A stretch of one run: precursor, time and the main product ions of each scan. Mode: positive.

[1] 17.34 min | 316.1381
dominant: 270.125,168.076 | intermediate: 298.053,289.131,288.177,271.116,225.105,181.084,180.078,169.111,167.164,103.074 | minor: 280.135,253.049,243.073,226.136,209.137,192.087,182.187,131.066,91.021

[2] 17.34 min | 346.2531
dominant: 328.187 | intermediate: 329.171,319.208,318.229,305.149,304.258,301.218,300.139,286.140,285.224,261.983,261.083 | minor: 316.230,310.211,303.309,302.133,291.074,259.119,258.123,257.115,247.182,241.136,239.107,234.091,220.093,197.093,188.072,145.114

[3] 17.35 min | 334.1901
dominant: 288.114 | intermediate: 316.114,289.095,168.123 | minor: 317.137,307.158,306.161,270.176,260.096,185.095

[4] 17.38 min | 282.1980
dominant: 236.168,226.168,180.095 | intermediate: 254.148,237.132,227.064,182.046,181.058,169.049,168.073,167.039 | minor: 255.138,208.074,194.139,184.149,183.173,170.098

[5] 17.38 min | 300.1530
dominant: 254.178 | intermediate: 282.148,255.171 | minor: 272.145,236.154,226.186,198.083,186.028,185.104,168.135

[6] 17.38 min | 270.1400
dominant: 224.232,214.065 | intermediate: 225.276,168.091,155.051 | minor: 226.112,215.236,170.068,169.105,156.010

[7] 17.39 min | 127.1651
dominant: 99.093 | intermediate: 82.048,70.045 | minor: 100.060,98.000

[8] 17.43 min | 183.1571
dominant: 155.143,138.123 | intermediate: 156.073 | minor: 168.220,139.002,86.088,69.981

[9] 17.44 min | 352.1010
dominant: 308.066,265.031,206.075 | intermediate: 334.133,333.238,325.074,324.229,323.176,309.095,307.264,306.095,290.090,280.102,267.020,265.946,263.100,251.092,237.046,207.134 | minor: 335.176,305.264,290.972,288.192,281.133,279.130,275.123,239.117,223.206

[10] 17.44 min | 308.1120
dominant: 290.135 | intermediate: 291.118,265.042,140.072 | minor: 279.990,276.200,275.071,262.168,248.086,237.030,206.060,169.050

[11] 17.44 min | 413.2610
dominant: 367.269,282.127,254.137 | intermediate: 395.187,385.203,368.258,283.033,255.120 | minor: 386.276,339.243,236.233,226.230

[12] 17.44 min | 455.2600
dominant: 437.279,410.151 | intermediate: 438.228,436.247,428.260,427.233,426.238,425.229,419.359,409.220,408.154,343.162,325.106,278.136 | minor: 412.276,411.185,407.281,395.219,392.095,391.145,369.205,324.022,314.190,297.147,296.198,295.116,291.090,279.161

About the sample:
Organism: Trichophyton erinacei
MS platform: Orbitrap Fusion
Medium: Sabouraud dextrose broth
Strain: IMI 101051
Material: culture broth extract
Extract: HP-20 resin, acetone eluate
Dataset: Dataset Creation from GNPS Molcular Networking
